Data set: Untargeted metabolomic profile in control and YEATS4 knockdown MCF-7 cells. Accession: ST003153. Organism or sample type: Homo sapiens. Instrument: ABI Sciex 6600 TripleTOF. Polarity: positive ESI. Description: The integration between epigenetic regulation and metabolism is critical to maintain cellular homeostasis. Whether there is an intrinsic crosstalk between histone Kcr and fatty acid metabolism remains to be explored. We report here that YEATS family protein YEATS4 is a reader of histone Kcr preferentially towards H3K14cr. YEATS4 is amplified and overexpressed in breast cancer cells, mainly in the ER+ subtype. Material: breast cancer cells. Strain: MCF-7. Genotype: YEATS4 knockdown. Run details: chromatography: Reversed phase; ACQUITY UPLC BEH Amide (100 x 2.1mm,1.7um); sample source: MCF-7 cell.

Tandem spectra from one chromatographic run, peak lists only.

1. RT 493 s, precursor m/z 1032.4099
# mz Intensity
163.0620 23.4
204.0969 31.2
222.1056 61.0
250.3057 7.8
272.8830 7.8
301.8432 7.8
325.1295 65.8
366.1611 15.6
384.1636 72.5
487.1823 15.6
528.2195 23.4
546.2289 31.2
690.2592 23.4
708.2905 15.6
852.3339 39.0
870.3539 47.8
993.3428 23.4
993.5599 15.6
993.7725 15.6
995.5676 15.6
996.9827 15.6
997.1335 23.4
997.3510 31.2
997.5463 63.6
997.7372 71.9
997.9547 23.4
1014.3952 54.3
1032.3964 100.0

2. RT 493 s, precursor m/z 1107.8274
# mz Intensity
101.9832 66.7
222.1098 33.3
251.2003 33.3
253.0905 33.3
325.1295 66.7
438.3794 33.3
452.4527 33.3
465.6681 33.3
475.7849 33.3
556.4883 33.3
570.9797 66.7
578.2766 33.3
793.6379 33.3
813.1202 33.3
818.7202 33.3
829.2006 33.3
830.9781 33.3
852.3175 66.7
993.3561 66.7
993.5377 100.0
993.7327 66.7
996.9604 66.7
997.7327 66.7
1010.3618 66.7
1014.3773 66.7
1032.4189 100.0
1081.4911 66.7
1107.8361 66.7

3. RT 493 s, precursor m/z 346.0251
# mz Intensity
40.0240 9.5
41.0412 9.5
45.0115 9.5
46.0632 9.5
53.0372 9.5
61.0349 9.5
75.9601 9.5
86.0358 9.5
94.9406 9.5
98.9854 100.0
100.9963 9.5
111.0966 9.5
112.1077 9.5
113.0276 9.5
122.0784 9.5
130.0539 9.5
136.0712 9.5
162.9562 9.5
174.9987 9.5
181.0571 28.6
186.0513 9.5
199.0370 9.5
209.1207 9.5
215.9555 9.5
216.9976 9.5
253.0011 9.5
258.1370 9.5
259.2061 9.5

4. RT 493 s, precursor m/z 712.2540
# mz Intensity
70.0674 60.0
86.0970 60.0
102.0598 40.0
106.0565 100.0
120.0789 40.0
129.1068 60.0
155.0916 20.0
171.0704 20.0
182.0949 20.0
191.0920 20.0
195.1012 20.0
217.0990 20.0
218.0921 20.0
240.0996 60.0
295.8086 20.0
308.1064 20.0
322.3934 20.0
330.4090 20.0
341.9863 20.0
346.0814 20.0
350.2929 20.0
360.4234 20.0
392.1710 20.0
399.8928 20.0
498.9782 40.0
514.2689 40.0
619.3428 40.0
658.9717 40.0

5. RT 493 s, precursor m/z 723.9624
# mz Intensity
44.0502 21.5
60.0486 21.5
84.0464 32.2
88.0418 21.5
102.0598 21.5
106.0536 100.0
129.1037 32.2
222.7427 10.7
230.7417 10.7
232.1956 10.7
235.1129 21.5
243.1449 21.5
442.2455 21.5
635.5463 21.5
655.7792 32.2
655.9843 21.5
656.3947 21.5
657.9799 21.5
661.3657 21.5
661.5862 21.5
661.7670 21.5
685.1585 21.5
693.3828 21.5
694.9564 21.5
697.8752 21.5
712.1107 21.5
712.2457 21.5
721.4304 21.5

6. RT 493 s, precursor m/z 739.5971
# mz Intensity
70.0686 100.0
86.0983 60.0
86.9035 40.0
157.0985 40.0
169.1403 40.0
185.1017 40.0
197.1342 40.0
217.0845 80.0
218.0858 20.0
233.0594 20.0
244.1298 20.0
268.1377 20.0
286.1503 20.0
302.1802 20.0
322.0983 20.0
526.6089 20.0
593.9989 40.0
610.1126 60.0
610.3730 80.0
633.0015 40.0
655.5704 20.0
655.7756 40.0
658.1674 40.0
662.7398 40.0
682.7218 40.0
707.3819 40.0
709.8286 40.0
735.8839 40.0

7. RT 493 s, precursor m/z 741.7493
# mz Intensity
208.8932 20.0
215.8811 20.0
252.1457 20.0
274.1427 20.0
284.0407 20.0
301.3038 20.0
320.1415 20.0
327.0379 20.0
329.2043 20.0
330.1740 20.0
340.7036 20.0
353.2873 20.0
414.4599 20.0
421.4386 20.0
422.3826 20.0
436.2633 20.0
468.2220 20.0
488.3276 20.0
490.3390 20.0
511.4301 20.0
512.4126 20.0
545.9596 40.0
565.3285 40.0
610.1230 40.0
610.3695 40.0
610.6195 40.0
694.9601 40.0
741.7474 100.0

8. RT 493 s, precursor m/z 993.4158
# mz Intensity
972.7391 100.0
989.9307 75.0
990.4880 100.0
990.6737 75.0

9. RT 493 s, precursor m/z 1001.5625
# mz Intensity
217.1405 10.3
993.1436 6.2
993.3384 61.5
993.5333 100.0
993.7548 74.4
993.9498 18.7

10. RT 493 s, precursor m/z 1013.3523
# mz Intensity
41.0133 5.3
411.2218 5.3
979.1755 8.0
979.3602 5.3
993.1391 5.3
993.3650 5.3
993.5333 56.5
993.7460 68.7
993.9453 100.0
994.1536 18.4
994.3486 8.0
1001.3361 10.7
1001.5407 13.4
1001.7319 10.7
1001.9410 5.3
1002.1323 5.3
1010.2278 5.3
1013.3436 64.5

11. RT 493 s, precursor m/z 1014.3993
# mz Intensity
163.0728 5.1
184.0802 5.1
198.0548 5.1
204.0929 20.6
206.1560 5.1
248.8692 5.1
278.3425 5.1
281.0477 5.1
285.8057 5.1
305.1803 5.1
313.1146 5.1
366.1396 20.6
528.2227 10.3
690.2740 10.3
795.1153 10.3
852.3216 20.6
979.5581 10.3
993.5466 31.7
993.7371 49.6
993.9453 10.3
994.1447 20.6
994.3530 10.3
994.5524 10.3
994.7519 10.3
995.1420 10.3
995.3370 10.3
1001.6519 10.3
1014.3952 100.0

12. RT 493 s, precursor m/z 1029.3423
# mz Intensity
169.8209 25.0
182.1764 25.0
204.0909 25.0
322.7973 25.0
328.0019 25.0
356.3634 25.0
360.2473 25.0
386.3151 25.0
411.1448 25.0
504.4492 25.0
513.3324 25.0
688.7683 25.0
689.2000 25.0
695.9941 25.0
696.7433 25.0
701.3768 25.0
768.9731 25.0
993.7548 50.0
993.9498 75.0
994.1447 75.0
994.3486 75.0
994.5613 50.0
995.1508 50.0
1002.7374 50.0
1005.9398 50.0
1010.1295 50.0
1014.3862 100.0
1029.3281 50.0

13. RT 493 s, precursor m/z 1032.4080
# mz Intensity
163.0638 20.7
186.0819 10.4
203.1624 10.4
204.0889 43.7
222.1035 100.0
325.1219 58.1
366.1557 25.9
384.1718 41.8
487.1668 15.5
528.2195 15.5
546.2191 25.9
649.2419 10.4
690.2814 15.5
708.3017 20.7
852.3380 36.3
870.3373 44.1
979.4702 10.4
993.3428 15.5
993.5555 15.5
993.7460 15.5
993.9498 10.4
994.1669 10.4
994.3574 10.4
997.7327 10.4
1002.7508 10.4
1014.3862 58.1
1029.3101 10.4
1032.4144 94.1

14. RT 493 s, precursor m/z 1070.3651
# mz Intensity
198.0687 6.0
204.0989 6.0
206.9862 6.0
222.0993 24.2
325.1295 6.0
342.0097 6.0
351.1852 6.0
380.2621 6.0
384.1636 18.1
456.5393 6.0
464.7435 6.0
487.1730 6.0
488.5264 6.0
495.7062 6.0
528.1937 12.1
546.1993 6.0
553.3730 6.0
659.7872 6.0
725.1079 6.0
732.0193 6.0
870.3705 18.1
997.7327 12.1
1014.4221 12.1
1029.5581 12.1
1029.7520 12.1
1032.3873 18.1
1032.5680 12.1
1070.3539 100.0

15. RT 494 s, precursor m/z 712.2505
# mz Intensity
60.0476 40.0
84.0852 40.0
102.0613 40.0
106.0566 100.0
129.1086 40.0
130.0428 20.0
132.0829 40.0
137.1012 20.0
157.0969 20.0
181.1368 20.0
194.8914 20.0
197.1365 20.0
198.0847 20.0
200.2446 20.0
213.0946 20.0
213.8235 20.0
217.0890 20.0
232.0631 20.0
239.0688 20.0
374.2002 20.0
385.9566 20.0
393.9380 20.0
414.2601 20.0
429.7163 20.0
450.6912 20.0
480.8138 20.0
496.2733 20.0
497.2381 20.0

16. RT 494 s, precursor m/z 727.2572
# mz Intensity
70.0652 100.0
147.1232 66.7
170.1069 66.7
185.1669 33.3
207.9601 33.3
209.0133 33.3
229.0692 33.3
243.9435 33.3
255.1923 66.7
256.9825 33.3
329.1155 33.3
331.3961 33.3
344.1420 33.3
346.2544 33.3
373.1815 33.3
389.0135 33.3
419.7444 33.3
438.3711 33.3
440.2268 33.3
450.7867 33.3
468.9375 33.3
482.8498 33.3
491.4044 33.3
494.2841 33.3
555.2332 33.3
557.8823 33.3
659.3766 66.7
712.0253 66.7

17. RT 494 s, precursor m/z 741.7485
# mz Intensity
44.0503 33.3
46.0308 33.3
70.0687 66.7
82.0181 33.3
86.0971 33.3
200.8795 33.3
221.2103 33.3
245.1764 33.3
273.1225 33.3
287.0714 33.3
287.9579 33.3
302.8968 33.3
318.0005 33.3
374.0480 33.3
496.8245 33.3
516.7329 33.3
520.6121 33.3
535.2914 33.3
562.1892 33.3
563.2460 33.3
565.3325 33.3
565.7537 33.3
567.2556 33.3
572.4454 66.7
613.1685 66.7
620.3547 33.3
658.5757 66.7
713.1057 100.0

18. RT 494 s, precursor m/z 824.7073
# mz Intensity
57.9310 20.0
70.0675 40.0
102.0585 40.0
129.1070 40.0
135.8993 40.0
147.0653 20.0
157.0529 20.0
188.0793 20.0
204.2136 20.0
224.9424 20.0
267.1494 20.0
391.8821 20.0
419.7617 20.0
422.1261 20.0
431.8398 20.0
470.2410 20.0
473.3210 20.0
474.9704 20.0
580.9265 20.0
595.9056 40.0
675.7087 40.0
713.1019 40.0
713.2445 40.0
734.4062 40.0
741.7369 40.0
742.0852 40.0
746.5213 40.0
824.6995 100.0

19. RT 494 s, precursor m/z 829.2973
# mz Intensity
70.0675 9.9
84.0839 14.9
102.0571 9.9
129.1070 31.7
185.1000 9.9
187.0804 9.9
204.0972 9.9
216.1375 5.0
217.0869 9.9
240.1478 9.9
258.1192 5.0
291.7958 5.0
295.1157 5.0
296.1136 5.0
325.1248 9.9
486.3023 5.0
488.1915 5.0
526.2162 9.9
544.2409 9.9
755.0971 9.9
824.2920 9.9
824.4574 19.9
824.6955 14.9
824.8126 9.9
824.9538 9.9
825.1193 9.9
825.4706 9.9
829.2988 100.0

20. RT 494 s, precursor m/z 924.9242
# mz Intensity
227.1123 11.5
241.1463 5.7
244.0532 11.5
250.1571 5.7
275.1748 5.7
286.8595 5.7
290.9873 5.7
325.0970 5.7
326.9850 5.7
372.1668 5.7
376.3946 5.7
422.2387 5.7
431.0604 5.7
447.0081 5.7
448.1231 5.7
473.8715 5.7
514.3206 5.7
711.3279 11.5
826.2905 11.5
828.6392 17.2
828.7930 23.0
828.9548 28.7
829.1207 100.0
829.3028 17.2
829.4526 28.7
829.6307 17.2
829.7966 11.5
924.9177 91.4

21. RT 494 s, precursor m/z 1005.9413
# mz Intensity
86.0971 50.0
234.8094 25.0
287.1404 25.0
343.0323 25.0
410.1115 25.0
412.8854 25.0
438.4211 25.0
440.1649 25.0
471.1557 25.0
505.4636 25.0
552.2767 25.0
614.1084 25.0
642.1363 25.0
684.8210 25.0
711.1967 25.0
743.9508 25.0
785.8782 25.0
789.4200 25.0
791.1782 25.0
804.4801 25.0
810.5984 25.0
828.9548 50.0
829.1329 75.0
924.7125 100.0
924.9262 75.0
925.1313 50.0
925.2896 50.0
1005.9498 75.0

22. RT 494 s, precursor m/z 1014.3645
# mz Intensity
138.0572 33.3
147.1130 33.3
148.1221 33.3
204.0932 66.7
231.8555 66.7
289.7444 33.3
298.1704 33.3
325.1299 100.0
336.7518 33.3
365.3633 33.3
366.1561 66.7
390.1397 33.3
424.0542 33.3
426.2884 33.3
434.3345 33.3
492.2210 33.3
528.2202 33.3
535.0541 33.3
664.3045 33.3
690.2231 33.3
694.1609 33.3
708.0333 66.7
718.2526 33.3
994.5359 66.7
994.7664 66.7
994.9437 100.0
1005.7448 66.7
1006.1237 100.0

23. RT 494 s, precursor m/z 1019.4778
# mz Intensity
156.0928 8.3
184.0804 8.3
194.0135 8.3
204.0932 8.3
228.0324 8.3
263.1013 8.3
291.7574 8.3
322.6588 8.3
335.2320 8.3
366.1158 8.3
370.8611 8.3
411.0484 8.3
419.2234 8.3
437.7416 8.3
462.9160 8.3
517.2505 8.3
555.4783 8.3
639.8271 8.3
641.9867 8.3
663.9822 8.3
664.1270 8.3
736.2393 8.3
764.2230 16.7
995.5599 16.7
999.7415 16.7
1014.4053 45.2
1014.5934 16.7
1019.4921 100.0

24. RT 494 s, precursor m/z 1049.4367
# mz Intensity
67.0193 13.1
163.0622 13.1
175.1217 6.5
204.0972 13.1
222.1017 35.7
325.1223 26.2
327.0434 6.5
335.1625 6.5
351.2435 6.5
352.6937 6.5
366.1534 13.1
384.1613 26.2
471.2319 6.5
487.1891 19.6
543.4740 6.5
546.2197 32.7
654.6755 6.5
690.2601 13.1
694.2943 6.5
706.7250 6.5
708.3175 13.1
771.3609 6.5
852.3226 19.6
870.3467 55.3
1014.3830 35.1
1014.6918 13.1
1019.4337 19.6
1032.4022 100.0

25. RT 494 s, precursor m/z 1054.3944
# mz Intensity
251.1205 0.8
313.8141 0.8
325.1223 0.8
366.1481 0.8
384.1668 1.7
392.7060 0.8
395.7168 0.8
400.7059 0.8
415.9524 0.8
421.4593 0.8
521.2664 1.7
546.2197 0.8
648.8274 0.8
747.4431 0.8
843.4140 0.8
863.8247 0.8
870.3633 1.7
882.8377 0.8
885.9806 0.8
893.2952 0.8
905.4544 0.8
911.7664 0.8
1006.1995 1.7
1014.3964 1.7
1032.4248 2.5
1049.8650 1.7
1051.4822 1.7
1054.3961 100.0

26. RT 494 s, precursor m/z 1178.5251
# mz Intensity
231.2375 7.1
282.2745 7.1
297.9763 7.1
414.0228 7.1
435.1550 7.1
457.8741 7.1
468.0462 14.2
487.1922 14.2
513.6133 7.1
632.3165 7.1
657.4005 7.1
663.9351 7.1
665.0871 7.1
704.5076 7.1
773.4036 7.1
777.6813 7.1
800.1371 7.1
808.2514 7.1
818.5684 7.1
819.4572 7.1
858.8340 7.1
870.3259 7.1
890.1016 7.1
1050.9581 14.2
1054.2273 21.3
1054.3870 100.0
1054.6381 14.2
1130.9569 14.2

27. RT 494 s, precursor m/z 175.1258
# mz Intensity
60.0574 7.8
70.0675 100.0

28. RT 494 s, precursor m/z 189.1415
# mz Intensity
60.0563 11.5
67.0561 4.6
70.0675 100.0
84.0813 71.2
85.0674 5.8
116.0736 4.6
130.0941 6.9
144.1164 16.1

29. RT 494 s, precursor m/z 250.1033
# mz Intensity
70.0663 48.5
72.0828 32.3
84.0839 48.5
97.0307 100.0
100.9061 16.1
101.0671 32.3
101.9804 16.1
105.0013 16.1
107.0678 16.1
109.9399 16.1
112.0260 16.1
115.8481 16.1
119.8897 16.1
122.0926 16.1
122.9092 16.1
128.0346 32.3
128.1650 16.1
130.0509 16.1
134.0071 16.1
136.0681 80.8
144.1097 16.1
144.9951 16.1
146.0733 16.1
148.0708 16.1
149.0970 16.1
150.0905 16.1
186.0285 32.3
250.1037 48.5

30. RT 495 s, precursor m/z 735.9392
# mz Intensity
70.0663 100.0
72.0828 9.9
86.0984 33.1
106.0523 9.9
157.1022 14.9
169.1387 43.5
173.1244 9.9
185.1019 14.9
189.1003 9.9
217.0848 27.0
221.8190 9.9
240.1391 19.9
266.1580 9.9
268.1725 14.9
301.1603 9.9
305.1512 9.9
330.1820 24.8
342.1765 14.9
540.2909 14.9
564.1035 14.9
564.6043 14.9
610.1203 84.2
610.3842 77.5
610.6202 24.8
659.4019 14.9
689.0938 14.9
724.9082 19.9
725.4116 14.9

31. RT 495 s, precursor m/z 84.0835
# mz Intensity
40.0213 8.8
41.0413 20.6
42.0376 20.6
43.0422 20.6
43.9403 8.8
45.9117 8.8
47.9780 8.8
50.0540 8.8
51.9802 8.8
52.9554 8.8
53.9840 10.3
54.9382 10.3
55.0549 20.6
56.0511 100.0
57.0190 8.8
57.9802 8.8
63.0864 8.8
64.0692 8.8
65.9832 10.3
66.9215 8.8
67.0561 10.3
68.0541 10.3
69.0641 10.3
70.0993 8.8
72.0208 8.8
74.0118 8.8
77.9636 8.8
84.0839 41.2

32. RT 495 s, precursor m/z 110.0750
# mz Intensity
41.0404 6.2
41.9365 6.2
43.0422 7.2
43.9403 6.2
44.0577 6.2
45.0653 6.2
46.9536 6.2
49.0597 7.2
49.9010 6.2
50.9017 6.2
51.0301 6.2
54.0336 14.4
55.0549 7.2
56.0490 100.0
58.9225 7.2
65.0391 6.2
66.0369 21.6
66.9802 7.2
67.8826 7.2
69.0501 7.2
72.0518 6.2
73.8849 6.2
75.0735 6.2
81.0486 36.0
82.0550 28.8
83.0638 77.6
87.9285 7.2
93.0468 36.0

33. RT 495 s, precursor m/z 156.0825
# mz Intensity
56.0511 12.6
68.0506 4.9
81.0473 9.5
82.0537 19.1
83.0625 66.7
93.0468 39.3
95.0639 9.7
110.0755 100.0

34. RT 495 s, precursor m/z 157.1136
# mz Intensity
56.0500 18.7
68.0495 5.2
81.0486 5.2
82.0575 11.5
83.0638 50.8
84.0658 35.4
93.0481 19.3
94.0513 46.1
95.0626 12.2
96.0669 8.7
98.9799 5.2
110.0726 51.6
111.0760 100.0
112.0646 5.2

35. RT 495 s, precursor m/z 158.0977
# mz Intensity
48.9898 18.7
54.9851 18.7
56.0490 18.7
56.9649 56.0
58.0455 18.7
67.0388 18.7
68.0483 18.7
69.0454 18.7
70.0663 100.0
71.0485 18.7
72.0840 74.7
81.0473 18.7
82.0537 18.7
83.0612 56.0
84.0658 56.0
84.9120 37.3
85.0687 18.7
93.0468 93.3
94.0513 74.7
95.0557 37.3
96.0641 18.7
98.0662 18.7
98.9785 37.3
102.8551 18.7
110.0740 74.7
111.0775 56.0
112.0914 18.7
115.9752 18.7

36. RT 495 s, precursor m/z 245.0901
# mz Intensity
55.0580 25.0
55.9827 25.0
56.9681 25.0
57.9802 25.0
67.8988 25.0
70.0699 25.0
82.9857 25.0
84.0839 100.0
86.0958 25.0
97.9911 25.0
102.9677 50.0
104.9091 25.0
109.0502 25.0
111.0286 25.0
112.0542 25.0
114.0445 50.0
116.0085 25.0
127.0093 25.0
128.0409 25.0
130.0861 75.0
137.0205 25.0
139.0614 75.0
142.0353 50.0
167.0542 25.0
185.0579 25.0
193.8882 25.0
197.8336 25.0
213.9015 25.0

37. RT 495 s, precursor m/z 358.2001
# mz Intensity
70.0675 4.1
86.0984 5.1
127.0473 4.1
175.1235 11.2
184.0784 100.0

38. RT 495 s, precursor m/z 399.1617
# mz Intensity
56.0521 4.3
97.0307 33.0
102.0571 27.7
136.0664 63.8
184.0822 4.4
250.1037 100.0
298.1024 9.5

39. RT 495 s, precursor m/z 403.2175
# mz Intensity
56.0490 13.9
69.0314 13.9
70.0675 7.0
72.0816 7.0
74.0577 7.0
97.0293 27.9
102.0557 13.9
108.0545 7.0
136.0648 34.8
141.1340 7.0
145.0391 7.0
156.1507 13.9
157.1004 13.9
187.1169 13.9
207.0612 13.9
236.1335 13.9
238.8863 13.9
250.1059 81.1
256.9059 13.9
258.1869 100.0
270.1577 13.9
298.1048 20.9
305.0334 13.9
313.2293 13.9
332.1436 20.9
349.1815 13.9
357.2345 13.9
385.1976 13.9

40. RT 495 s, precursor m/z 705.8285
# mz Intensity
44.0503 66.7
86.1023 100.0
94.0813 66.7
114.0626 66.7
129.1054 66.7
194.0330 33.3
198.9639 33.3
217.2712 33.3
223.9506 33.3
243.1648 33.3
258.1937 66.7
278.8283 33.3
315.1225 33.3
339.7552 33.3
345.8961 33.3
348.1817 33.3
353.1292 33.3
370.1577 33.3
378.9126 33.3
389.1908 33.3
401.4545 33.3
408.2665 33.3
410.9572 33.3
500.2510 66.7
633.9113 66.7
673.0553 66.7
700.3172 66.7
700.9868 66.7

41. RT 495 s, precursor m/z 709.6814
# mz Intensity
60.0465 21.3
70.0663 6.1
84.0504 4.8
86.0997 6.6
102.0557 14.0
106.0523 73.6
129.1070 19.3
183.1548 6.1
187.0765 10.2
217.0889 19.7
635.3557 6.1
635.5541 8.9
638.7503 6.1
638.9528 6.1
655.5712 55.4
655.7762 100.0
655.9778 55.4
656.1866 9.4
656.3774 6.1
657.9662 10.9
658.3701 10.3
661.1713 9.2
661.3737 35.5
661.5760 27.6
705.9742 9.1
707.2444 14.7
707.3939 43.6
707.5471 10.1

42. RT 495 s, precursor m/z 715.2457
# mz Intensity
70.0651 50.0
84.0452 50.0
101.0713 50.0
102.0542 75.0
106.0508 100.0
172.1126 50.0
406.2245 50.0
576.3727 50.0
615.9416 50.0
624.3866 50.0
628.3787 50.0
635.3522 75.0
638.7610 75.0
655.3229 50.0
655.5855 50.0
655.7762 100.0
655.9814 75.0
656.2010 50.0
656.3702 75.0
657.7751 50.0
657.9807 50.0
658.5792 50.0
661.1640 50.0
661.3809 50.0
661.5833 50.0
663.5621 75.0
707.5359 75.0
709.9603 100.0

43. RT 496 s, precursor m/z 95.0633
# mz Intensity
41.0404 100.0
41.9029 28.6
43.9729 28.6
45.0163 28.6
45.9937 33.3
48.0579 28.6
50.0669 28.6
51.0020 28.6
52.0481 28.6
52.9820 28.6
54.0398 33.3
55.9669 28.6
57.0816 28.6
58.0616 28.6
58.9106 28.6
60.9143 28.6
62.0094 28.6
64.8817 28.6
66.9273 28.6
68.0541 28.6
70.0957 28.6
76.0925 33.3
76.8926 28.6
77.0295 28.6
78.0368 33.3
78.9195 28.6
79.0481 28.6
79.9089 28.6

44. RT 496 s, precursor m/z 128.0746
# mz Intensity
54.0377 7.9
55.0549 100.0
59.0617 7.9
82.0665 72.1

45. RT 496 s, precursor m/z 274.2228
# mz Intensity
45.9232 25.0
67.0457 25.0
70.0675 25.0
81.0726 25.0
82.0703 25.0
84.0774 50.0
88.9368 25.0
91.0741 25.0
92.8612 25.0
97.0349 25.0
99.0442 25.0
102.0571 25.0
112.1152 100.0
127.1202 25.0
129.1453 25.0
130.0524 25.0
137.0255 25.0
144.1114 25.0
151.1080 25.0
153.0230 25.0
158.9554 25.0
161.0977 25.0
167.9910 25.0
168.9907 50.0
169.1076 25.0
175.9092 25.0
176.0360 25.0
200.1292 50.0

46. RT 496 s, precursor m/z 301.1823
# mz Intensity
70.0651 40.0
72.0828 100.0
84.0800 20.0
85.0804 80.0
98.0495 20.0
105.0013 20.0
126.0403 20.0
145.0069 20.0
146.0326 60.0
156.1559 60.0
158.0920 20.0
165.8268 20.0
179.8905 20.0
183.9545 20.0
185.0541 20.0
186.1109 20.0
197.0891 40.0
202.9203 20.0
210.0446 20.0
213.1622 20.0
218.9357 20.0
224.0853 20.0
225.8728 20.0
230.1637 20.0
232.7465 20.0
239.0905 20.0
267.7630 20.0
281.1022 20.0

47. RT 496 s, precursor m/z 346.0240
# mz Intensity
57.0678 23.8
70.0675 11.9
72.0864 11.9
80.9727 11.9
85.0804 11.9
98.9869 100.0
103.0105 11.9
110.0785 11.9
111.9739 11.9
118.9560 11.9
122.0724 11.9
137.0320 11.9
139.0481 11.9
140.0109 11.9
157.0194 23.8
163.0820 11.9
165.1488 11.9
169.8577 11.9
175.0101 11.9
181.0535 11.9
197.0378 23.8
199.0194 11.9
199.8987 11.9
201.0628 11.9
217.1055 11.9
240.1391 11.9
249.9281 11.9
251.0002 23.8

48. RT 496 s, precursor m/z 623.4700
# mz Intensity
60.0454 100.0
70.0687 33.3
84.0826 66.7
85.0298 33.3
87.0582 33.3
91.9884 33.3
98.9869 66.7
102.0656 66.7
106.0523 66.7
129.1054 66.7
152.0856 33.3
182.1008 33.3
184.0842 33.3
195.0779 33.3
226.1242 66.7
235.2769 33.3
261.2240 33.3
269.1745 33.3
273.8964 33.3
299.7887 33.3
306.1684 33.3
313.7195 33.3
346.0530 33.3
354.3425 33.3
367.0117 33.3
384.8640 33.3
423.1834 33.3
456.2906 33.3

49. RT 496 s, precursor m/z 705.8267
# mz Intensity
69.0700 100.0
86.0997 100.0
129.1038 100.0
166.0494 50.0
192.9110 50.0
202.0544 50.0
204.0992 50.0
240.1478 50.0
242.7574 50.0
244.1432 100.0
289.8975 50.0
357.9441 50.0
377.1938 50.0
379.1753 50.0
382.1998 50.0
413.9712 50.0
427.9962 50.0
428.9591 50.0
439.6725 50.0
443.6894 50.0
462.0364 50.0
494.0123 50.0
514.5946 50.0
521.6129 50.0
521.8730 50.0
523.2833 50.0
559.8989 50.0
587.2881 50.0

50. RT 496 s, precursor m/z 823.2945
# mz Intensity
129.0719 20.3
193.7688 10.2
226.1221 10.2
250.0882 10.2
250.7353 10.2
255.8842 10.2
266.2932 10.2
323.1487 10.2
341.2853 10.2
403.1683 10.2
432.6900 10.2
439.0009 10.2
464.9410 10.2
482.2755 10.2
598.2578 10.2
600.5596 10.2
626.9915 10.2
628.3012 10.2
637.7846 10.2
705.8361 20.3
705.9779 30.5
706.1124 100.0
706.2543 30.5
706.4149 20.3
764.0985 20.3
768.3660 20.3
788.2713 20.3
823.2834 50.8

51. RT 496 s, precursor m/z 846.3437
# mz Intensity
147.1215 25.0
149.1725 25.0
160.0470 25.0
176.0919 25.0
181.0762 25.0
202.0863 25.0
204.0971 25.0
213.9468 25.0
325.1324 50.0
343.1415 25.0
345.7812 25.0
372.7797 25.0
428.0456 25.0
428.2201 25.0
429.9464 25.0
446.5328 25.0
576.7304 25.0
578.5071 50.0
616.4056 25.0
664.0255 25.0
665.6779 25.0
676.0995 25.0
678.2902 25.0
822.9609 50.0
823.3036 50.0
823.4689 100.0
823.6302 100.0
823.8118 75.0
